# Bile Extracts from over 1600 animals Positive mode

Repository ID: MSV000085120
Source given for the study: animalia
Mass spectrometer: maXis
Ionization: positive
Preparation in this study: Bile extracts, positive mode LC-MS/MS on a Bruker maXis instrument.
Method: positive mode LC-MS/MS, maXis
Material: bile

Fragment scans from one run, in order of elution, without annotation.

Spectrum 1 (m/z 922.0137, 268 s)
321.2523 10
335.2246 10
339.2643 16
340.2566 10
412.2575 10
414.3048 9
428.2705 10
430.2903 10
446.2950 12
463.2636 10
464.1531 12
464.2805 189
465.2557 24
465.2877 55
466.2821 11
482.2969 30
483.2945 13
500.3099 17
504.2618 10
677.9785 10
789.9979 21
922.0093 999

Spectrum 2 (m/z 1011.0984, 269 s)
462.2706 41
464.2829 999
465.2851 278
466.2826 82
480.2830 48
482.2927 477
483.2928 111
484.2880 37
498.2934 62
500.3030 784
501.3072 243
502.2987 68
504.2739 57
513.3474 68
522.2849 861
523.2887 276
524.2878 77
999.6071 130
1000.6049 71
1001.6025 45

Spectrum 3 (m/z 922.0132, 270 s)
126.0228 17
240.1261 15
316.1373 13
335.2395 28
337.2458 16
339.2742 31
410.2661 67
411.2474 16
426.3011 21
428.2895 24
446.2876 20
447.2959 14
464.1777 19
464.2825 353
465.2918 103
466.3106 14
467.2742 19
482.2855 66
500.2940 34
677.9650 15
789.9801 14
922.0164 999

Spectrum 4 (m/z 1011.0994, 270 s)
462.2606 69
464.2823 999
465.2871 264
466.2824 89
480.2786 56
482.2896 444
483.2961 132
484.2832 34
498.2950 38
500.3033 826
501.3057 255
502.3047 70
504.2744 49
510.3425 51
516.2958 38
522.2843 756
523.2131 33
523.2895 205
524.2853 66
999.6021 105
1000.6110 70
1001.6108 32

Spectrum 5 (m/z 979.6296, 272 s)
319.2404 63
337.2517 276
338.2545 72
339.2671 56
412.2825 73
426.2989 838
427.3031 253
428.3051 42
430.2952 46
444.3102 440
445.3119 127
462.3202 219
463.3247 69
464.2816 999
465.2846 275
466.2880 74
480.3320 212
481.3340 53
482.2935 163
483.2975 48
500.3027 120

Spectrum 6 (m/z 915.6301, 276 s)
319.2399 47
337.2507 216
338.2543 56
412.2826 999
413.2861 280
414.2899 44
430.2932 531
431.2963 151
448.3033 176
449.3081 50
466.3146 154
467.3187 41

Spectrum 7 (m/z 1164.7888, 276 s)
412.2838 134
413.2877 37
430.2950 301
431.2979 91
448.3040 290
449.3073 88
466.3144 999
467.3182 288
468.3257 50
931.6264 396
932.6316 235
933.6359 73

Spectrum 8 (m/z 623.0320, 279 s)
287.9461 40
289.9445 71
291.9407 42
321.2549 39
331.9543 120
339.2678 68
351.9604 85
353.9564 49
393.9708 208
395.9626 45
413.9758 136
414.2977 263
415.9716 131
455.9870 186
457.9855 56
475.9935 205
477.9880 377
540.0067 999
541.0126 116
558.0168 328
559.0208 38
623.0308 992

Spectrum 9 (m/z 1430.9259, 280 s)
412.2831 57
430.2953 156
431.2961 46
448.3038 175
449.3069 48
464.2851 59
466.3156 856
467.3188 247
468.3225 46
482.2938 73
500.3034 276
501.3048 77
931.6285 238
932.6317 141
933.6350 49
965.6144 999
966.6177 594
967.6216 224
968.6197 64

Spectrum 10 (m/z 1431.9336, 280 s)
412.2849 124
413.2888 38
430.2947 283
431.2970 83
448.3046 303
449.3079 79
464.2823 128
465.2857 36
466.3151 999
467.3188 300
468.3201 46
482.2940 113
483.2921 31
500.3042 316
501.3062 93
502.3043 30
931.6262 124
932.6339 81
965.6137 531
966.6160 311
967.6187 140
968.6201 40

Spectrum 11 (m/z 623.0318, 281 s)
269.9373 52
287.9451 50
289.9435 61
291.9383 40
329.9542 39
331.9542 136
339.2641 42
351.9594 90
353.9563 52
373.9661 41
393.9711 206
413.9763 171
414.2975 133
415.9711 135
455.9867 182
457.9827 62
475.9924 192
477.9879 375
540.0056 975
541.0114 115
558.0176 323
623.0316 999

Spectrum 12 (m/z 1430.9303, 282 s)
412.2851 130
413.2870 36
430.2942 260
431.2981 77
448.3055 263
449.3074 83
464.2826 127
465.2868 38
466.3154 999
467.3202 276
468.3232 48
482.2938 114
483.2950 31
500.3040 305
501.3079 84
502.3083 31
931.6267 106
932.6329 65
965.6165 450
966.6198 291
967.6195 101

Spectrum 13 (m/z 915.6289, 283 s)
319.2391 47
337.2500 261
338.2548 70
412.2835 999
413.2862 324
414.2978 145
430.2931 617
431.2964 175
432.3049 71
446.2896 78
447.2935 39
448.3051 194
449.3063 52
466.3154 154
467.3189 42

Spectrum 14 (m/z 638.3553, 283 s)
145.0999 128
149.0980 139
165.0871 113
173.0448 101
184.0766 236
213.1664 112
215.1812 99
227.1815 102
309.2569 999
310.2610 313
319.2430 119
337.2528 364
338.2609 159
355.2056 93
355.2597 639
356.2646 204
373.2718 217
412.2811 151
430.2902 163
448.3044 517
449.2791 103
449.3064 109

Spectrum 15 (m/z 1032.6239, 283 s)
319.2437 45
337.2507 182
338.2515 43
412.2841 999
413.2869 309
414.2920 59
430.2943 559
431.2986 167
432.3040 34
448.3029 191
449.3093 69
464.2798 115
465.2879 42
466.3149 184
467.3200 55
482.2943 33

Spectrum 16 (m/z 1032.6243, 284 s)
104.1042 54
184.0748 89
204.0869 91
337.2526 236
412.2838 999
413.2865 293
414.2982 150
430.2946 661
431.2944 133
432.3065 70
448.3017 239
449.3028 75
464.2817 604
465.2885 249
466.3156 213
467.2989 74
482.2976 152
500.3015 116
501.3150 53
532.3099 97
533.3116 82
567.3547 91

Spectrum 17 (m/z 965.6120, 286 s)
319.2397 36
337.2514 198
338.2533 63
339.2665 74
412.2831 973
413.2871 304
414.2974 294
415.3018 81
430.2939 747
431.2951 237
432.3064 121
448.3043 235
449.3087 73
462.2656 33
464.2809 999
465.2858 314
466.3102 282
467.3171 82
482.2914 173
483.2964 55
500.3013 154
501.3052 49

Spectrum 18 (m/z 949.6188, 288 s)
309.2565 112
310.2619 30
337.2516 66
355.2615 173
356.2672 43
373.2713 108
412.2841 113
413.2864 33
414.2968 59
430.2941 195
431.2966 61
448.3038 999
449.3079 324
450.3112 61
464.2822 179
465.2845 56
466.3092 30
470.2838 37

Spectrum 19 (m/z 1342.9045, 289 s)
448.3039 999
449.3073 402
450.3107 63
895.6047 111
896.6079 67

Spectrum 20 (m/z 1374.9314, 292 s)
426.2999 123
427.3012 37
444.3086 173
445.3123 53
448.3037 999
449.3070 275
450.3109 45
462.3204 141
463.3239 40
480.3302 640
481.3347 195
482.3373 35
927.6285 72
928.6360 45

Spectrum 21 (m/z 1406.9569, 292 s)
426.2986 170
427.3031 50
444.3094 260
445.3126 71
448.3036 403
449.3081 109
462.3196 205
463.3235 58
480.3300 999
481.3332 286
482.3371 45
927.6309 64
928.6366 35
959.6567 57
960.6626 37

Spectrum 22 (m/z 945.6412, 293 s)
309.2575 141
337.2508 160
355.2617 248
356.2652 82
373.2724 177
390.2988 323
391.3021 83
412.2845 143
414.2985 80
426.2990 302
427.3014 102
430.2932 211
444.3076 132
448.3036 999
449.3089 332
458.3252 128
464.2813 153
504.3131 907
505.3152 236
522.3258 435
523.3275 124
540.3343 109

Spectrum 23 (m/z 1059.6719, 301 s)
341.2824 55
414.2976 83
416.3137 999
417.3178 282
418.3192 41
432.3094 36
434.3254 245
435.3275 64
448.3061 35
592.3460 32
610.3543 40

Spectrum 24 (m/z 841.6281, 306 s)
339.2669 90
414.2983 999
415.3014 284
416.3035 40
432.3088 174
433.3121 50
450.3185 109
451.3225 33

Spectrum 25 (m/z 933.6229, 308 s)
339.2658 80
414.2985 999
415.3018 271
416.3040 43
432.3091 199
433.3139 61
450.3186 129

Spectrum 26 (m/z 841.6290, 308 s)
321.2540 44
339.2703 94
340.2721 30
414.2972 999
415.3019 341
416.3036 35
432.3072 157
433.3148 40
450.3222 130

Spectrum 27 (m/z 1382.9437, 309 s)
414.2980 303
415.3036 76
432.3085 314
433.3121 73
450.3187 999
451.3226 286
452.3239 49
899.6373 36
933.6196 74
934.6177 41

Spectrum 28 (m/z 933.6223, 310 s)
339.2674 85
414.2988 999
415.3009 272
416.3062 51
432.3101 175
433.3158 59
450.3199 133

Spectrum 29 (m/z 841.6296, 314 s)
321.2552 45
339.2658 142
340.2732 41
356.2939 454
357.2955 104
374.3051 74
391.2452 42
392.3151 35
414.2974 999
415.3033 279
416.3058 34
432.3085 151
433.3110 34
450.3217 92
462.3199 32
484.3037 96

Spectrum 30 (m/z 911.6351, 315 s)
309.2567 131
310.2603 31
337.2514 53
355.2616 154
356.2650 38
373.2729 85
412.2829 40
414.2979 360
428.3139 34
430.2928 45
432.3093 85
450.3195 55
462.3185 999
463.3221 291
464.3265 54
